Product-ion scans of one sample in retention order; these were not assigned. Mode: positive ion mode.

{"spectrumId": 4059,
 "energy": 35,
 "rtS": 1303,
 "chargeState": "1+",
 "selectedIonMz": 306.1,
 "MZ": [130.2],
 "intensity": [1000]}

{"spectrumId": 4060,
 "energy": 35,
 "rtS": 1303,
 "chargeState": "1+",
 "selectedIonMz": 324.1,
 "MZ": [212.2, 268.2, 306.3, 307.2],
 "intensity": [41, 1000, 56, 178]}

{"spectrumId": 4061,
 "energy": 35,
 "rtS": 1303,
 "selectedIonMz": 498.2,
 "MZ": [318.4, 319.3, 335.0, 336.3, 369.1, 412.1, 445.1, 453.8, 454.4, 462.2, 463.0, 480.1, 480.9, 486.3],
 "intensity": [46, 51, 127, 111, 49, 59, 49, 123, 92, 225, 661, 760, 1000, 61]}

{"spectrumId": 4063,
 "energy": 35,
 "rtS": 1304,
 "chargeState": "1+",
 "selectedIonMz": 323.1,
 "MZ": [306.0],
 "intensity": [1000]}

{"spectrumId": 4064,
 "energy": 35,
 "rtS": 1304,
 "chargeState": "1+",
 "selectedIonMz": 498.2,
 "MZ": [335.1, 367.4, 368.9, 444.9, 453.2, 454.2, 462.2, 462.9, 479.7, 480.7],
 "intensity": [59, 24, 34, 25, 87, 154, 68, 484, 92, 1000]}

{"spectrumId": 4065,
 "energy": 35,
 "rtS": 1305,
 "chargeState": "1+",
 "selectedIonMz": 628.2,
 "MZ": [363.2, 397.2, 413.0, 414.6, 415.3, 464.2, 581.2, 583.2, 584.2, 592.3, 609.2, 610.2, 611.2, 617.7],
 "intensity": [114, 98, 101, 228, 216, 77, 88, 340, 145, 111, 1000, 529, 76, 120]}

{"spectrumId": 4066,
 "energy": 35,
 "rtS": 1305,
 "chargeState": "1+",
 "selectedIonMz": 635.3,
 "MZ": [221.0, 415.3, 459.0, 468.1, 473.2, 494.1, 512.1, 527.0, 573.6, 589.0, 591.4, 599.3, 617.2, 619.3],
 "intensity": [65, 103, 61, 235, 76, 78, 1000, 156, 158, 231, 185, 80, 327, 67]}

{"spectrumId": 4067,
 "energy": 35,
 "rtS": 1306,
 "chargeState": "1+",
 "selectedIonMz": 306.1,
 "MZ": [130.2],
 "intensity": [1000]}

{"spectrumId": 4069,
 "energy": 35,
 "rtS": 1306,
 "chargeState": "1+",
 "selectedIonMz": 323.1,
 "MZ": [306.0],
 "intensity": [1000]}

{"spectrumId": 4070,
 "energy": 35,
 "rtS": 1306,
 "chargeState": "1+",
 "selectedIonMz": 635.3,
 "MZ": [189.9, 397.2, 415.3, 468.2, 512.1, 572.5, 573.2, 589.2, 591.3, 592.3, 599.3, 605.1, 610.7, 617.1],
 "intensity": [48, 81, 80, 243, 1000, 75, 97, 71, 82, 86, 71, 44, 41, 342]}

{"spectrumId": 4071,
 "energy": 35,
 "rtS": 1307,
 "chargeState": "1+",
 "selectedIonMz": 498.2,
 "MZ": [250.2, 335.0, 336.3, 365.1, 373.1, 412.3, 451.4, 453.2, 454.2, 462.1, 462.9, 479.4, 480.1, 480.8],
 "intensity": [55, 217, 57, 54, 57, 48, 54, 173, 374, 161, 504, 152, 505, 1000]}

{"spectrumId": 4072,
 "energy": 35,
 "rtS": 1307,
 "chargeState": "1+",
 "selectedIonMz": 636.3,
 "MZ": [221.2, 461.5, 468.2, 469.2, 474.3, 512.2, 513.1, 560.8, 573.0, 574.3, 575.1, 592.4, 618.0, 625.0],
 "intensity": [159, 215, 226, 245, 295, 288, 1000, 260, 212, 177, 196, 520, 458, 172]}

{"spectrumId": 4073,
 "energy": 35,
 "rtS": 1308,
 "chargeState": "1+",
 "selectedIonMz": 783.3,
 "MZ": [273.2, 541.2, 559.1, 585.2, 603.0, 621.1, 739.0, 765.1],
 "intensity": [42, 26, 112, 1000, 301, 50, 20, 506]}

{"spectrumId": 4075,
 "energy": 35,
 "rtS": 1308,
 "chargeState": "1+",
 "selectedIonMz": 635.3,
 "MZ": [355.1, 397.5, 410.2, 415.1, 468.2, 474.2, 494.0, 511.5, 512.1, 549.1, 573.3, 589.0, 591.3, 617.1],
 "intensity": [28, 33, 57, 46, 470, 47, 135, 171, 1000, 27, 39, 31, 155, 309]}

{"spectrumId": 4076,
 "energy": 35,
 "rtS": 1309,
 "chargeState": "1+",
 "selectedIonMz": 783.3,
 "MZ": [273.1, 541.2, 559.1, 585.1, 602.5, 603.2, 621.2, 739.2, 764.6, 765.3],
 "intensity": [55, 32, 118, 1000, 36, 290, 57, 22, 45, 477]}

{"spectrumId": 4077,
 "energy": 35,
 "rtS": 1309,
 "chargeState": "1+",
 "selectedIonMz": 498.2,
 "MZ": [234.2, 334.9, 336.2, 373.2, 435.7, 450.1, 453.2, 454.2, 461.5, 462.7, 466.2, 468.0, 480.0, 480.7],
 "intensity": [37, 147, 70, 46, 54, 47, 71, 1000, 47, 377, 41, 39, 462, 509]}

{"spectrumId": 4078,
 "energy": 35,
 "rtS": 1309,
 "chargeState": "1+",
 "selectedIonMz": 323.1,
 "MZ": [306.0],
 "intensity": [1000]}

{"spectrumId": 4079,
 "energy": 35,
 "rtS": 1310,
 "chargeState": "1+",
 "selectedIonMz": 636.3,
 "MZ": [395.2, 396.5, 398.4, 468.2, 481.7, 489.1, 512.4, 513.2, 592.3, 593.3, 605.1, 618.2, 619.3, 627.7],
 "intensity": [200, 293, 200, 474, 238, 176, 169, 1000, 562, 243, 168, 571, 200, 192]}

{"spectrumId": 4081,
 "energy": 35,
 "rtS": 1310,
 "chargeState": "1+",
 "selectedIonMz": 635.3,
 "MZ": [334.7, 349.3, 397.2, 459.1, 468.1, 474.3, 494.2, 512.0, 547.7, 573.2, 591.2, 615.2, 617.0, 620.2],
 "intensity": [101, 44, 78, 73, 205, 45, 52, 1000, 47, 89, 90, 37, 147, 61]}

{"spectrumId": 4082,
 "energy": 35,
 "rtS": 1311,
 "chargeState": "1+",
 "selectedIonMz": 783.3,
 "MZ": [273.2, 541.2, 559.2, 585.1, 602.4, 603.0, 621.1, 739.0, 753.2, 765.1],
 "intensity": [36, 34, 123, 1000, 24, 302, 108, 32, 21, 478]}

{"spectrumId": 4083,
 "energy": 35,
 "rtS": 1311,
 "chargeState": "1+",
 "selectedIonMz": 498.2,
 "MZ": [291.1, 334.8, 336.1, 408.1, 412.1, 418.3, 424.1, 450.0, 453.2, 454.2, 462.6, 480.0, 480.7, 489.3],
 "intensity": [159, 277, 90, 83, 124, 84, 95, 234, 187, 1000, 355, 306, 917, 80]}

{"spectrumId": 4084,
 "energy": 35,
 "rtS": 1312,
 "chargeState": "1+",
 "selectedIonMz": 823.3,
 "MZ": [506.1, 538.0, 624.3, 642.2, 643.2, 661.2, 682.6, 683.4, 700.1, 739.7, 791.2, 804.4, 805.2, 813.7],
 "intensity": [181, 1000, 321, 170, 281, 149, 151, 192, 542, 265, 304, 247, 738, 671]}

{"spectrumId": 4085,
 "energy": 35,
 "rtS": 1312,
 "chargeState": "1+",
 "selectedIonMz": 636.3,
 "MZ": [397.2, 424.5, 427.2, 469.0, 475.0, 482.7, 512.1, 513.1, 549.9, 551.0, 555.0, 573.0, 592.1, 593.3],
 "intensity": [345, 196, 200, 318, 343, 240, 289, 1000, 184, 204, 299, 301, 288, 186]}

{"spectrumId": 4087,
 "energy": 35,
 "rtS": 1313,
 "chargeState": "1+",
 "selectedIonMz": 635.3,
 "MZ": [362.3, 385.9, 460.1, 468.1, 473.1, 492.3, 512.1, 514.2, 573.1, 591.2, 599.6, 603.2, 617.0, 617.8],
 "intensity": [93, 81, 75, 215, 145, 74, 1000, 107, 91, 218, 75, 181, 337, 208]}

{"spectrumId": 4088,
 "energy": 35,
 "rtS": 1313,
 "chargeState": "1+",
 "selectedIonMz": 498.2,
 "MZ": [291.1, 335.1, 336.3, 383.3, 408.2, 412.1, 417.0, 450.1, 452.3, 453.2, 454.2, 462.7, 479.9, 480.7],
 "intensity": [57, 158, 50, 32, 37, 31, 31, 250, 33, 310, 358, 163, 252, 1000]}

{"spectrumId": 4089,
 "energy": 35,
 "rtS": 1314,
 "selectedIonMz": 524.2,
 "MZ": [217.3, 235.3, 331.1, 395.0, 403.9, 411.5, 463.5, 469.5, 477.7, 480.3, 482.5, 506.0, 507.2, 509.1],
 "intensity": [160, 151, 251, 1000, 150, 155, 160, 224, 198, 215, 222, 509, 198, 181]}

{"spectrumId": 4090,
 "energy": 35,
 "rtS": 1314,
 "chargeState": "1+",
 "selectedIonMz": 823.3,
 "MZ": [506.2, 538.0, 643.2, 660.9, 668.4, 669.3, 683.3, 699.9, 739.8, 773.3, 779.1, 791.2, 805.1, 813.7],
 "intensity": [159, 982, 264, 188, 252, 177, 206, 338, 169, 205, 310, 229, 1000, 933]}

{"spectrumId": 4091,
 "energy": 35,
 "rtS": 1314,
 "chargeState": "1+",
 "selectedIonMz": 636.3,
 "MZ": [346.3, 398.3, 474.2, 475.1, 492.8, 512.2, 513.0, 550.1, 555.3, 559.9, 573.1, 574.1, 592.2, 618.2],
 "intensity": [113, 175, 150, 234, 317, 196, 480, 108, 235, 107, 1000, 208, 449, 767]}

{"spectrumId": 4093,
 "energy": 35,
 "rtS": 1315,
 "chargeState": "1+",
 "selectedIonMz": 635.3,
 "MZ": [221.3, 386.2, 411.0, 415.1, 460.3, 468.1, 473.2, 474.5, 512.1, 548.8, 590.6, 591.3, 603.5, 617.0],
 "intensity": [149, 55, 53, 115, 70, 216, 156, 75, 1000, 86, 90, 227, 84, 314]}

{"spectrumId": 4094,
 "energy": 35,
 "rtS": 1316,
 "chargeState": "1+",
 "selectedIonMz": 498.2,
 "MZ": [318.2, 335.1, 383.1, 408.7, 450.0, 451.3, 452.6, 453.5, 454.2, 463.0, 466.1, 479.5, 480.3, 481.0],
 "intensity": [49, 83, 64, 53, 1000, 84, 95, 178, 449, 77, 50, 91, 593, 887]}

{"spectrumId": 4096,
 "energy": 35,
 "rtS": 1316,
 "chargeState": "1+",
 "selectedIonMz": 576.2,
 "MZ": [368.5, 394.1, 435.1, 453.0, 462.8, 487.6, 500.3, 513.2, 518.2, 532.3, 544.0, 557.8, 558.5, 566.3],
 "intensity": [452, 633, 287, 421, 285, 315, 908, 423, 413, 853, 629, 1000, 589, 364]}

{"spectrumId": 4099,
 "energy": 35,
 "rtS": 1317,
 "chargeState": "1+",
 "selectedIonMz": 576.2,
 "MZ": [390.9, 396.2, 410.9, 431.3, 473.1, 473.9, 488.4, 500.2, 513.0, 516.1, 518.2, 531.8, 532.5, 558.4],
 "intensity": [271, 198, 185, 185, 206, 243, 372, 518, 201, 201, 597, 692, 297, 1000]}

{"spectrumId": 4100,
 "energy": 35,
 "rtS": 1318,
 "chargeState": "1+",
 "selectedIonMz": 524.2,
 "MZ": [289.3, 331.2, 343.2, 344.2, 368.1, 394.7, 400.8, 411.2, 453.2, 479.2, 480.1, 494.4, 501.9, 506.3],
 "intensity": [440, 943, 825, 332, 234, 669, 300, 271, 286, 239, 1000, 193, 272, 800]}

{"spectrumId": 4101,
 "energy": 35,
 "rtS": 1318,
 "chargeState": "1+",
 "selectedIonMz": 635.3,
 "MZ": [221.2, 325.1, 397.4, 429.1, 455.4, 464.4, 468.3, 473.0, 474.4, 512.1, 545.2, 591.0, 614.7, 617.1],
 "intensity": [120, 119, 437, 133, 100, 98, 105, 181, 101, 1000, 103, 237, 99, 547]}

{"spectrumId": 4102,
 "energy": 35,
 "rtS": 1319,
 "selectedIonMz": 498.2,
 "MZ": [335.2, 364.5, 435.2, 438.2, 450.1, 451.0, 452.2, 453.1, 454.3, 463.1, 466.1, 467.0, 480.1, 480.7],
 "intensity": [40, 56, 43, 71, 1000, 46, 72, 61, 434, 108, 67, 59, 356, 315]}

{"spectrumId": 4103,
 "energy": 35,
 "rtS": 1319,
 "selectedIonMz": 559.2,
 "MZ": [323.3, 357.2, 379.2, 387.1, 395.3, 396.2, 397.3, 485.3, 488.2, 501.2, 529.4, 537.5, 540.7, 541.3],
 "intensity": [419, 412, 408, 331, 353, 397, 993, 418, 361, 709, 404, 532, 367, 1000]}

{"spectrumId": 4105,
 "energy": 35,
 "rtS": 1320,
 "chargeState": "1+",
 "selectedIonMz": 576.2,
 "MZ": [324.4, 363.7, 413.3, 414.0, 434.3, 437.5, 445.5, 460.7, 477.1, 488.2, 518.1, 532.2, 538.8, 558.4],
 "intensity": [576, 545, 377, 479, 556, 283, 291, 539, 282, 419, 312, 955, 573, 1000]}

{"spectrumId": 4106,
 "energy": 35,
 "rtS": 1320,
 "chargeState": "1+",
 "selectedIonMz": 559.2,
 "MZ": [323.4, 357.3, 379.2, 387.2, 395.9, 397.3, 471.3, 485.2, 500.5, 501.4, 529.3, 537.6, 540.6, 541.2],
 "intensity": [307, 312, 546, 502, 330, 969, 518, 333, 346, 982, 424, 390, 460, 1000]}

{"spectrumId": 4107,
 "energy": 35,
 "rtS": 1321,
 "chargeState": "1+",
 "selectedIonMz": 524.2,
 "MZ": [164.3, 331.2, 343.3, 362.0, 411.3, 416.2, 452.4, 465.2, 478.0, 479.9, 496.1, 504.9, 506.3, 507.4],
 "intensity": [181, 1000, 937, 107, 313, 99, 315, 141, 137, 396, 177, 98, 425, 211]}

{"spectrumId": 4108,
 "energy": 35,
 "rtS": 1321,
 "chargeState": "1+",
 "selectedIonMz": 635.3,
 "MZ": [221.1, 415.2, 423.1, 444.7, 468.0, 497.3, 512.0, 549.0, 564.9, 573.4, 599.5, 616.9, 620.2, 625.6],
 "intensity": [223, 306, 397, 219, 620, 189, 1000, 402, 372, 250, 374, 929, 197, 233]}

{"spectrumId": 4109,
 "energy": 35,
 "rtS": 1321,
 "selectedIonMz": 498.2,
 "MZ": [291.1, 325.0, 335.0, 359.0, 363.0, 396.2, 412.4, 437.3, 450.2, 454.3, 462.5, 474.2, 480.1, 481.0],
 "intensity": [152, 106, 159, 115, 90, 89, 84, 163, 659, 972, 84, 92, 1000, 455]}

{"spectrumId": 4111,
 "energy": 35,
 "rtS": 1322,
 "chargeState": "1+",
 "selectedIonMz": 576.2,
 "MZ": [289.3, 309.3, 319.4, 334.6, 370.2, 413.3, 455.3, 488.2, 500.3, 513.5, 518.2, 546.5, 557.3, 558.1],
 "intensity": [219, 216, 252, 256, 291, 307, 234, 256, 220, 230, 1000, 206, 324, 529]}

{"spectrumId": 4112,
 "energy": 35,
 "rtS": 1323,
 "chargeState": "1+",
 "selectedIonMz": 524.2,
 "MZ": [288.1, 325.1, 331.2, 343.1, 355.2, 379.5, 408.0, 420.2, 479.9, 506.3, 507.1, 509.3, 510.1, 524.4],
 "intensity": [425, 1000, 481, 797, 438, 373, 430, 422, 398, 686, 425, 652, 459, 396]}

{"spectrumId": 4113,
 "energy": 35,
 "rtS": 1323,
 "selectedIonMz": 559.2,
 "MZ": [357.1, 379.3, 397.3, 443.2, 471.3, 485.0, 500.3, 501.3, 515.2, 528.4, 529.3, 531.4, 540.3, 541.3],
 "intensity": [125, 173, 358, 116, 303, 194, 229, 1000, 149, 196, 229, 139, 112, 809]}

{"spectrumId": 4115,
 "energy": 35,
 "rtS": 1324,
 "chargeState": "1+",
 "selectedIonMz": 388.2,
 "MZ": [127.1, 145.2, 213.2, 231.1, 248.9, 266.2, 335.0, 352.3, 353.0, 370.0, 370.7, 371.9],
 "intensity": [47, 81, 39, 244, 1000, 29, 110, 22, 25, 61, 205, 25]}

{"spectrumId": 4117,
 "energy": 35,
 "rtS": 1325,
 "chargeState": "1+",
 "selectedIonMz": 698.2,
 "MZ": [325.0, 362.4, 399.1, 454.8, 472.2, 492.3, 517.1, 535.2, 546.9, 607.9, 663.3, 664.1, 679.2, 680.2],
 "intensity": [150, 151, 104, 154, 209, 124, 111, 170, 1000, 105, 168, 143, 187, 607]}

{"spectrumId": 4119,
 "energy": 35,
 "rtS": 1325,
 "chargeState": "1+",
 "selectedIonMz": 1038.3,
 "MZ": [319.4, 322.1, 501.6, 592.5, 639.3, 700.2, 723.5, 799.8, 876.4, 933.5, 951.7, 980.8, 1017.9, 1020.5],
 "intensity": [214, 307, 224, 308, 222, 500, 361, 669, 316, 1000, 307, 182, 318, 172]}

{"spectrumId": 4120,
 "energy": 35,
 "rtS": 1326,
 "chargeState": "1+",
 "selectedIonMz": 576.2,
 "MZ": [241.3, 287.1, 384.8, 413.2, 418.3, 434.0, 442.1, 460.1, 500.5, 513.2, 532.5, 533.5, 557.4, 558.4],
 "intensity": [230, 211, 196, 314, 188, 297, 361, 641, 180, 603, 1000, 445, 514, 368]}

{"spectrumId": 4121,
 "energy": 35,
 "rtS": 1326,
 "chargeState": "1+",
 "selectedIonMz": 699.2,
 "MZ": [258.9, 316.1, 323.1, 380.0, 507.1, 525.4, 641.8, 655.3, 663.1, 665.5, 668.4, 681.1, 681.7, 684.4],
 "intensity": [243, 168, 208, 591, 223, 145, 436, 430, 273, 121, 197, 1000, 126, 137]}

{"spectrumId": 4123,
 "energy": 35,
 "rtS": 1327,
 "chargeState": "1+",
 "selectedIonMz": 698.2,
 "MZ": [207.3, 252.3, 358.1, 429.3, 472.2, 490.0, 495.3, 514.9, 563.0, 564.0, 650.0, 653.4, 679.1, 680.4],
 "intensity": [223, 1000, 397, 230, 582, 520, 492, 241, 288, 239, 465, 227, 401, 648]}

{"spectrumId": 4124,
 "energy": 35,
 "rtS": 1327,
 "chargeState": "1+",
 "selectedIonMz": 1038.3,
 "MZ": [508.6, 574.1, 628.0, 709.2, 714.2, 722.4, 939.3, 992.3],
 "intensity": [452, 1000, 430, 284, 365, 672, 503, 638]}

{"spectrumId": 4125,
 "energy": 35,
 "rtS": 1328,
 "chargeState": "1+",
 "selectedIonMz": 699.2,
 "MZ": [358.1, 402.3, 450.8, 506.1, 545.1, 546.9, 547.9, 557.4, 619.0, 620.4, 621.2, 623.1, 651.1, 655.4],
 "intensity": [479, 321, 227, 491, 437, 352, 1000, 283, 258, 335, 195, 199, 367, 194]}

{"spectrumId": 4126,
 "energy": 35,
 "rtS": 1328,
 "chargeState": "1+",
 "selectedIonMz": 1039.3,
 "MZ": [429.4, 557.2, 698.5, 723.2, 787.2, 823.1, 842.3, 922.8, 930.3, 1009.7, 1010.6, 1021.1],
 "intensity": [145, 882, 1000, 909, 774, 171, 116, 501, 521, 184, 501, 255]}

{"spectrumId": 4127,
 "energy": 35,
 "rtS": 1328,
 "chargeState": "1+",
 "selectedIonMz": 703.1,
 "MZ": [229.1, 286.1, 363.0, 385.2, 403.1, 470.9, 541.2, 569.0, 586.8, 685.1],
 "intensity": [98, 23, 1000, 22, 47, 53, 23, 205, 120, 25]}

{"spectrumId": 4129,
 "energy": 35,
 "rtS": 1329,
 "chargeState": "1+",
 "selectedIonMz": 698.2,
 "MZ": [263.5, 311.1, 363.2, 486.9, 504.5, 505.3, 515.0, 527.0, 531.2, 539.2, 546.8, 653.4, 680.0, 681.0],
 "intensity": [1000, 488, 439, 596, 484, 419, 483, 838, 832, 454, 988, 474, 848, 452]}

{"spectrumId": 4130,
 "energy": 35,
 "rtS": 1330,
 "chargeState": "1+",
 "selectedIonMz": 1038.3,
 "MZ": [440.2, 734.2, 746.5, 759.7, 879.9, 893.2, 948.7],
 "intensity": [175, 796, 1000, 212, 565, 259, 156]}

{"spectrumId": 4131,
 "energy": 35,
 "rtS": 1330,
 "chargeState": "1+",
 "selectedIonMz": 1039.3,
 "MZ": [475.2, 646.9, 737.2, 905.5, 985.4],
 "intensity": [1000, 677, 925, 436, 339]}

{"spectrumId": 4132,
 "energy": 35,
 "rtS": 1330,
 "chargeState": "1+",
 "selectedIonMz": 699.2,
 "MZ": [300.1, 393.9, 473.0, 498.1, 520.1, 528.4, 530.2, 537.2, 541.3, 548.3, 550.4, 650.2, 667.3, 681.2],
 "intensity": [291, 516, 438, 349, 283, 267, 351, 291, 355, 311, 355, 281, 306, 1000]}

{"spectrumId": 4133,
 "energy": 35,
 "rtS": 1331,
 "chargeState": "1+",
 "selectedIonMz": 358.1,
 "MZ": [207.1, 340.2, 341.0],
 "intensity": [1000, 105, 81]}

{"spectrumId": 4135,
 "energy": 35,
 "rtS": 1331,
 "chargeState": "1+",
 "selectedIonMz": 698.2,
 "MZ": [333.2, 357.9, 375.2, 379.4, 393.1, 504.2, 513.1, 527.2, 547.0, 581.7, 649.3, 661.3, 680.0, 687.0],
 "intensity": [263, 103, 573, 106, 247, 84, 98, 471, 1000, 89, 344, 89, 434, 114]}

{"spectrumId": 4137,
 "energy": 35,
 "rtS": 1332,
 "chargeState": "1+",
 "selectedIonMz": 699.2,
 "MZ": [207.3, 301.2, 315.3, 394.0, 472.1, 526.2, 527.2, 547.8, 630.8, 636.6, 650.2, 651.1, 680.0, 681.1],
 "intensity": [92, 129, 108, 157, 180, 126, 147, 1000, 96, 117, 129, 133, 365, 495]}

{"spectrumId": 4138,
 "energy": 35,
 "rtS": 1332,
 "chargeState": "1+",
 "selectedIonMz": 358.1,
 "MZ": [207.1, 340.6],
 "intensity": [1000, 177]}

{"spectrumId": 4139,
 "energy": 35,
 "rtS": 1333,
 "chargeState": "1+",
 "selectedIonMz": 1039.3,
 "MZ": [443.9, 496.1, 698.2, 877.2, 952.5],
 "intensity": [468, 999, 549, 333, 1000]}

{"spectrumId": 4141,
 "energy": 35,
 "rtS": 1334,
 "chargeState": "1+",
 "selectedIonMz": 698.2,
 "MZ": [330.9, 363.0, 392.4, 393.1, 471.2, 487.5, 505.0, 528.5, 537.2, 546.3, 564.3, 612.2, 650.3, 680.3],
 "intensity": [343, 365, 354, 441, 288, 345, 305, 388, 386, 291, 328, 462, 1000, 957]}

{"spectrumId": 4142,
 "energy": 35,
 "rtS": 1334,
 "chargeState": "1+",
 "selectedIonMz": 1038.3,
 "MZ": [503.6, 1020.7],
 "intensity": [670, 1000]}

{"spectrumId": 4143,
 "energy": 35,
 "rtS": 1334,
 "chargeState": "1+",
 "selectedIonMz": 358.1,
 "MZ": [207.1, 339.7, 340.8],
 "intensity": [1000, 40, 155]}

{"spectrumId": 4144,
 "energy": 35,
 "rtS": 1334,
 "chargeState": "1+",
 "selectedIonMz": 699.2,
 "MZ": [347.2, 378.2, 386.2, 394.1, 510.8, 515.9, 528.1, 532.0, 535.1, 537.0, 613.4, 632.2, 655.2, 680.1],
 "intensity": [253, 381, 271, 778, 359, 311, 283, 555, 257, 935, 465, 273, 1000, 440]}

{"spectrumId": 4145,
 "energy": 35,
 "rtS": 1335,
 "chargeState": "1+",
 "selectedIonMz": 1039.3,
 "MZ": [552.0, 977.6, 1007.3],
 "intensity": [575, 1000, 574]}

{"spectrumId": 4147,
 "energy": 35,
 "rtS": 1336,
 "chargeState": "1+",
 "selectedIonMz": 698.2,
 "MZ": [355.3, 358.1, 374.7, 393.1, 401.1, 471.1, 492.4, 515.3, 555.2, 641.4, 649.1, 650.0, 679.2, 680.3],
 "intensity": [159, 182, 519, 736, 160, 388, 116, 139, 206, 176, 340, 249, 1000, 320]}

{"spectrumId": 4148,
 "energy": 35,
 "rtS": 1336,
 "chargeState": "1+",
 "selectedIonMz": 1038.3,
 "MZ": [755.8, 757.8, 949.9, 994.3],
 "intensity": [470, 686, 1000, 197]}

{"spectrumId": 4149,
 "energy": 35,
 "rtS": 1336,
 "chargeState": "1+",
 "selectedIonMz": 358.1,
 "MZ": [207.1, 340.1, 340.9],
 "intensity": [1000, 45, 125]}

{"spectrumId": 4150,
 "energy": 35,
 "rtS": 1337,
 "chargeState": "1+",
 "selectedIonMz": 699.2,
 "MZ": [323.3, 375.0, 389.3, 394.0, 451.5, 509.3, 514.8, 526.7, 527.4, 528.1, 651.2, 654.4, 679.9, 681.3],
 "intensity": [619, 571, 318, 706, 559, 292, 233, 474, 302, 294, 360, 429, 937, 1000]}

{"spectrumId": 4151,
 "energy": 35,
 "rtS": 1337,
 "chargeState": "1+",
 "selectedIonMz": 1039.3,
 "MZ": [477.1, 487.2, 754.6, 826.3, 841.1, 897.4, 949.5, 1021.0],
 "intensity": [315, 161, 228, 1000, 331, 307, 399, 82]}

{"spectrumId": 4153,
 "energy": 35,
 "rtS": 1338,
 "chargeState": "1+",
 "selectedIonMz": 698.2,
 "MZ": [324.9, 359.4, 375.2, 437.2, 471.1, 472.1, 515.5, 546.3, 567.3, 648.8, 650.2, 662.2, 666.1, 680.1],
 "intensity": [161, 204, 120, 195, 722, 662, 259, 359, 166, 203, 1000, 305, 158, 759]}

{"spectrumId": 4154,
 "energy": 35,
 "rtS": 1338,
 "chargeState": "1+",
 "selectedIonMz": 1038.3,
 "MZ": [743.2, 776.9, 800.7, 951.6, 994.3],
 "intensity": [432, 171, 486, 221, 1000]}

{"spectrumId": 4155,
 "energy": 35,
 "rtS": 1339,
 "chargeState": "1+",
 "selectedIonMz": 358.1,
 "MZ": [207.1, 340.5],
 "intensity": [1000, 170]}

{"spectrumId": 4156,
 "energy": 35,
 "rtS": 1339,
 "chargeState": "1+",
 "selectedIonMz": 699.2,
 "MZ": [353.2, 473.3, 489.8, 537.1, 540.2, 582.6, 613.2, 642.2, 650.1, 650.9, 656.7, 666.8, 680.0, 681.3],
 "intensity": [226, 284, 246, 274, 259, 195, 213, 337, 406, 456, 199, 239, 175, 1000]}

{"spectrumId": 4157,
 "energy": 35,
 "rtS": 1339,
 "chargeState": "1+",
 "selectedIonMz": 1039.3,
 "MZ": [632.6, 761.8, 899.5, 953.1],
 "intensity": [325, 657, 1000, 869]}

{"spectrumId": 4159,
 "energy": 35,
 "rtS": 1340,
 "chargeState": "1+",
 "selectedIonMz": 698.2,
 "MZ": [305.3, 392.7, 471.1, 472.2, 527.0, 545.1, 595.3, 649.1, 650.0, 662.0, 670.3, 679.2, 680.3, 681.1],
 "intensity": [193, 224, 476, 310, 191, 227, 161, 1000, 438, 163, 284, 550, 593, 176]}

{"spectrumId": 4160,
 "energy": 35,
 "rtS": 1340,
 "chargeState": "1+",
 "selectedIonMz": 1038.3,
 "MZ": [778.6, 830.7, 859.7, 921.9, 1019.9],
 "intensity": [787, 1000, 510, 130, 181]}

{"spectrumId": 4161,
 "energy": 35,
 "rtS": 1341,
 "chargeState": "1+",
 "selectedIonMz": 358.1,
 "MZ": [207.1, 339.9, 340.8],
 "intensity": [1000, 31, 137]}

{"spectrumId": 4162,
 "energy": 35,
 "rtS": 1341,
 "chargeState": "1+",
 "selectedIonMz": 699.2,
 "MZ": [343.4, 357.1, 359.0, 474.3, 501.1, 501.8, 504.3, 536.7, 560.3, 565.4, 640.4, 655.3, 667.3, 681.4],
 "intensity": [218, 294, 396, 233, 291, 403, 224, 239, 258, 271, 320, 225, 373, 1000]}

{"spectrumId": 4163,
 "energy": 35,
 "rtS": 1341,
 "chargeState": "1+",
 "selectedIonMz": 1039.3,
 "MZ": [599.0, 625.4, 626.6, 697.1, 710.1, 790.6, 975.0, 991.3],
 "intensity": [508, 136, 141, 126, 642, 320, 490, 1000]}

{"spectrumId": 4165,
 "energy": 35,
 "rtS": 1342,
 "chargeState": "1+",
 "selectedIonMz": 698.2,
 "MZ": [298.4, 339.0, 357.3, 363.3, 471.5, 522.1, 564.2, 580.0, 613.4, 619.7, 647.0, 650.1, 680.0, 680.7],
 "intensity": [114, 121, 99, 370, 207, 122, 309, 360, 192, 111, 210, 650, 1000, 90]}

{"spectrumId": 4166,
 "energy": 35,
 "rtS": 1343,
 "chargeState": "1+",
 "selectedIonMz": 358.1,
 "MZ": [207.2, 340.0, 340.9],
 "intensity": [1000, 66, 109]}

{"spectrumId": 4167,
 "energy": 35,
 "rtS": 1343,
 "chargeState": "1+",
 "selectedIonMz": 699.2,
 "MZ": [207.7, 313.0, 471.0, 473.4, 475.5, 537.2, 540.3, 545.2, 595.5, 651.1, 655.1, 663.0, 680.8, 681.6],
 "intensity": [197, 188, 229, 422, 182, 196, 178, 187, 262, 241, 176, 184, 1000, 442]}

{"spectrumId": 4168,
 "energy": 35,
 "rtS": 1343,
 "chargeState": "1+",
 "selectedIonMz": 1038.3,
 "MZ": [339.2, 513.3, 638.7, 698.1, 768.4, 796.1, 890.0, 909.5, 946.4, 951.8, 966.8, 994.7, 1020.2],
 "intensity": [344, 156, 857, 105, 635, 649, 487, 333, 154, 489, 785, 452, 1000]}

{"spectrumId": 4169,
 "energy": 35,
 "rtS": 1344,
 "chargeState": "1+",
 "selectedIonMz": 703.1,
 "MZ": [229.1, 363.0, 453.1, 471.0, 479.0, 569.1, 586.2, 586.9, 684.8],
 "intensity": [58, 1000, 24, 80, 60, 59, 26, 294, 58]}

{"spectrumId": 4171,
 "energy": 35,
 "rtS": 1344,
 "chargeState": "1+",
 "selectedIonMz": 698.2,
 "MZ": [357.0, 383.5, 470.7, 472.3, 492.1, 535.3, 599.1, 649.0, 650.2, 653.3, 654.2, 679.7, 680.4, 688.2],
 "intensity": [210, 158, 596, 344, 303, 213, 170, 287, 1000, 653, 256, 383, 261, 202]}

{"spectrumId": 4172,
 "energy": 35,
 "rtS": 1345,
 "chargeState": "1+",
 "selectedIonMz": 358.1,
 "MZ": [207.1, 340.3, 341.0],
 "intensity": [1000, 100, 68]}

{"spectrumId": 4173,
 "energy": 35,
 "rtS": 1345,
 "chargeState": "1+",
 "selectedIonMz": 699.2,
 "MZ": [451.1, 470.5, 471.2, 472.2, 473.2, 537.1, 585.3, 598.5, 618.3, 637.4, 650.2, 667.2, 680.3, 681.3],
 "intensity": [507, 704, 1000, 493, 425, 538, 481, 376, 369, 362, 382, 687, 651, 833]}

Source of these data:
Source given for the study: Arabidopsis thaliana
MS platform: LTQ-FT (Thermo Fisher Scientific)
Sample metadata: genotype: wild-type; organism: Arabidopsis thaliana; tissue: leaf; isolate: KDRI2022_SE20_AT0001
Dataset: Arabidopsis thaliana leaf metabolite analysis for a software test
Accession: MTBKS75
